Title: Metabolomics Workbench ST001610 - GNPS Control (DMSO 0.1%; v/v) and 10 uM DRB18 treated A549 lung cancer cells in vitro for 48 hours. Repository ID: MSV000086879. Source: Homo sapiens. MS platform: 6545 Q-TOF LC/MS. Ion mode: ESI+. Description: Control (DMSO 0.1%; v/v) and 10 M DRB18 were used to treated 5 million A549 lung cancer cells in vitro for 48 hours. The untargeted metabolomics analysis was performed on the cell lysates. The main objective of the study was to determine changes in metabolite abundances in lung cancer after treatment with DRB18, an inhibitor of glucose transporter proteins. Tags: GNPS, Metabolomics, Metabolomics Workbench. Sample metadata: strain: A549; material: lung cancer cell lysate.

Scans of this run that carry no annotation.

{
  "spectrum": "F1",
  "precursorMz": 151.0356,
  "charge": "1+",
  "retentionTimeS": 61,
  "mz": [66.019, 67.020, 68.016, 68.982, 69.983, 70.979, 82.013, 110.009, 111.010, 112.008],
  "i": [716, 140, 170, 999, 180, 190, 59, 495, 136, 71]
}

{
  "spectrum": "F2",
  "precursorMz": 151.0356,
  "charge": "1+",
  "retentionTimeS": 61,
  "mz": [66.019, 67.019, 68.016, 68.982, 69.983, 70.980, 82.014, 83.013, 110.008, 111.009, 112.007],
  "i": [999, 105, 150, 951, 143, 131, 34, 33, 620, 67, 78]
}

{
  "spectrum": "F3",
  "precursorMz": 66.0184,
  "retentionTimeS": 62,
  "mz": [53.019, 53.519, 54.017, 62.024, 66.018],
  "i": [999, 150, 124, 33, 31]
}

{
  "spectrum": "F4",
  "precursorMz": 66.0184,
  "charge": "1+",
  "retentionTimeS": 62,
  "mz": [50.987, 51.985, 53.019, 53.521, 55.055, 55.515, 60.511, 61.012, 61.511],
  "i": [817, 985, 437, 76, 59, 223, 999, 259, 140]
}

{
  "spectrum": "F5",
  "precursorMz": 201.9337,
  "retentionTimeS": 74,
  "mz": [106.093, 201.933],
  "i": [15, 999]
}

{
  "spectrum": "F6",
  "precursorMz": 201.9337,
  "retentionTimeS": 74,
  "mz": [90.972, 201.933],
  "i": [32, 999]
}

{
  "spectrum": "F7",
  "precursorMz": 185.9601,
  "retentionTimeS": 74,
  "mz": [117.078, 120.965, 185.960],
  "i": [9, 20, 999]
}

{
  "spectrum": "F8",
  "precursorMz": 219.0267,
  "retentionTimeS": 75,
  "mz": [73.055, 158.887, 162.953, 219.027],
  "i": [16, 7, 66, 999]
}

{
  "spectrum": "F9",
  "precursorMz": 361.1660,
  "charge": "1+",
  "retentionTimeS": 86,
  "mz": [60.081, 127.033, 132.075, 133.073, 185.043, 186.106, 187.109, 188.106, 203.051, 230.096, 231.100, 232.093, 241.081, 318.152],
  "i": [219, 204, 49, 21, 160, 999, 93, 39, 174, 988, 112, 56, 38, 40]
}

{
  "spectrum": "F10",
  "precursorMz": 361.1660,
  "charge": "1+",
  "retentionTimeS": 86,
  "mz": [60.080, 68.052, 81.033, 127.031, 132.076, 182.028, 185.043, 186.105, 187.112, 188.098, 203.054, 230.096, 231.098, 232.092, 318.143],
  "i": [175, 21, 21, 248, 25, 31, 65, 661, 53, 24, 102, 999, 91, 29, 23]
}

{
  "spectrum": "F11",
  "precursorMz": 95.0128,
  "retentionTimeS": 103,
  "mz": [56.966, 95.014],
  "i": [30, 999]
}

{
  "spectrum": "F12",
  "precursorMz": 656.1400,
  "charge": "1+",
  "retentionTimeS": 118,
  "mz": [76.020, 130.049, 136.061, 137.046, 138.045, 152.061, 162.021, 179.051, 180.051, 181.041, 233.061, 245.057, 291.060, 308.091, 309.094, 310.088, 348.070, 349.055],
  "i": [53, 46, 65, 999, 41, 23, 95, 291, 70, 24, 140, 24, 21, 426, 67, 54, 37, 44]
}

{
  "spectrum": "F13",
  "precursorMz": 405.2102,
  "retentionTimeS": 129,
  "mz": [102.051, 162.072, 203.096, 215.015, 277.100, 333.048, 405.212],
  "i": [8, 11, 8, 15, 11, 5, 999]
}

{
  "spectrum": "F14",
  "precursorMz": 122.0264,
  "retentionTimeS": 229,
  "mz": [58.994, 76.022, 80.048, 104.999, 122.026],
  "i": [42, 64, 13, 114, 999]
}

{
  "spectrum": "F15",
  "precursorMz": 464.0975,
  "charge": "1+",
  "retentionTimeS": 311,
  "mz": [76.021, 86.061, 116.015, 129.066, 130.053, 136.062, 157.012, 162.022, 163.027, 168.062, 170.028, 171.026, 179.049, 180.052, 181.048, 233.060, 234.063, 291.058, 308.097, 334.090, 335.056, 389.062],
  "i": [252, 53, 36, 37, 69, 45, 201, 330, 54, 63, 79, 37, 999, 115, 52, 280, 86, 42, 37, 43, 70, 193]
}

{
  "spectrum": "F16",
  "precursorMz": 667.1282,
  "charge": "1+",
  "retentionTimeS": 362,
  "mz": [97.028, 98.033, 112.050, 113.054, 115.038, 136.061, 137.064, 152.057, 191.008, 204.086, 320.062, 330.057, 338.073, 348.073, 420.080, 421.084, 444.087, 445.081, 555.134, 556.084, 667.120],
  "i": [92, 43, 999, 66, 27, 264, 50, 65, 32, 21, 33, 23, 23, 105, 27, 22, 31, 22, 41, 49, 25]
}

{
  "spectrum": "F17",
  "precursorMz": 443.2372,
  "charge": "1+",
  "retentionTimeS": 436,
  "mz": [70.065, 84.080, 86.094, 89.059, 116.073, 118.063, 133.087, 146.060, 151.094, 177.109, 188.070, 189.075, 205.097, 206.099, 239.150],
  "i": [50, 34, 73, 155, 24, 45, 78, 81, 46, 27, 999, 124, 399, 46, 130]
}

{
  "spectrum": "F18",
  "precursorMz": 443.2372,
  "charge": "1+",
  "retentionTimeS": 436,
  "mz": [70.062, 74.056, 84.045, 86.096, 89.058, 129.102, 133.086, 134.088, 136.065, 144.081, 146.059, 188.071, 189.076, 190.074, 205.097, 206.099, 239.146, 240.144, 341.217],
  "i": [106, 26, 21, 38, 216, 46, 99, 35, 21, 33, 63, 999, 83, 25, 395, 46, 115, 22, 21]
}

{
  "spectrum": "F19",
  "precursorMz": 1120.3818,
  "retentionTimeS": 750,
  "mz": [1084.336, 1100.996, 1115.587, 1116.208, 1116.573, 1117.238, 1117.338, 1117.386, 1117.515, 1117.765, 1117.993, 1118.721, 1118.854, 1120.381],
  "i": [14, 16, 16, 18, 19, 20, 23, 22, 19, 20, 21, 36, 24, 999]
}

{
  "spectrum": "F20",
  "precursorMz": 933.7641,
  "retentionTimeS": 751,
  "mz": [849.234, 928.852, 929.219, 929.499, 930.055, 930.262, 930.655, 931.163, 931.190, 931.329, 931.367, 931.446, 931.530, 931.832, 932.093, 933.776],
  "i": [30, 41, 39, 42, 34, 27, 31, 44, 35, 49, 52, 35, 34, 28, 31, 999]
}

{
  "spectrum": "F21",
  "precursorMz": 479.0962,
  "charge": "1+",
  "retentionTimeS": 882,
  "mz": [57.027, 59.047, 69.068, 83.086, 104.108, 109.096, 155.007, 157.121, 166.054, 184.033, 217.015, 220.164, 263.162, 293.045, 294.048, 338.289, 339.287, 370.084, 402.057, 403.062, 404.053, 479.096],
  "i": [20, 36, 16, 22, 28, 30, 14, 27, 18, 19, 71, 19, 16, 44, 30, 15, 44, 36, 140, 47, 17, 999]
}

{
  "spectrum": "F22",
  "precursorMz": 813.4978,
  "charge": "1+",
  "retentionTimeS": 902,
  "mz": [89.060, 120.965, 141.093, 184.073, 185.075, 756.488, 798.741, 813.497],
  "i": [13, 10, 13, 468, 15, 12, 17, 999]
}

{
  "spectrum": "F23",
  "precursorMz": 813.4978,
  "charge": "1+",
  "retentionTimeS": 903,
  "mz": [86.097, 161.133, 164.009, 184.073, 185.079, 186.080, 250.083, 265.270, 673.511, 754.472, 756.402, 813.498],
  "i": [24, 14, 15, 502, 23, 15, 16, 33, 10, 12, 12, 999]
}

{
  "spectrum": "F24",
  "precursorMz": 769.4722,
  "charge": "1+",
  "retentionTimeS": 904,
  "mz": [57.067, 79.053, 85.103, 91.055, 95.085, 109.098, 119.085, 122.107, 129.051, 177.148, 184.072, 185.079, 213.115, 341.305, 342.305, 362.277, 627.532, 628.536, 629.539, 630.541, 729.480, 769.472],
  "i": [38, 29, 33, 41, 38, 81, 27, 31, 52, 42, 609, 45, 35, 61, 72, 32, 72, 504, 53, 55, 37, 999]
}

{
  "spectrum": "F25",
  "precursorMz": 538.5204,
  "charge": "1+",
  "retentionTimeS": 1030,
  "mz": [60.045, 82.066, 89.060, 95.084, 104.106, 184.074, 252.270, 264.270, 265.273, 266.268, 282.281, 283.285, 327.197, 502.499, 520.501],
  "i": [27, 23, 43, 23, 49, 46, 110, 999, 176, 45, 190, 31, 22, 21, 38]
}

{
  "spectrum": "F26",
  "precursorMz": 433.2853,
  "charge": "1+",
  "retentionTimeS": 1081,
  "mz": [71.084, 85.103, 113.078, 169.987, 186.094, 188.105, 202.128, 203.118, 216.137, 217.142, 231.148, 232.154, 258.185, 333.175, 349.184, 375.210, 376.212, 377.216, 378.223, 416.264, 418.262, 433.287],
  "i": [88, 74, 89, 74, 93, 159, 143, 145, 839, 142, 336, 100, 84, 80, 91, 208, 118, 431, 78, 154, 80, 999]
}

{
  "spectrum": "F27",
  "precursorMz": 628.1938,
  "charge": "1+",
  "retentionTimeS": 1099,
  "mz": [73.047, 149.045, 207.033, 223.063, 224.070, 266.999, 281.051, 283.046, 297.081, 298.078, 299.080, 341.015, 343.017, 355.070, 356.073, 357.067, 358.066, 371.101, 372.104, 373.101, 429.090, 431.083],
  "i": [247, 71, 39, 332, 38, 159, 212, 51, 46, 42, 41, 140, 54, 999, 253, 236, 38, 265, 55, 62, 69, 56]
}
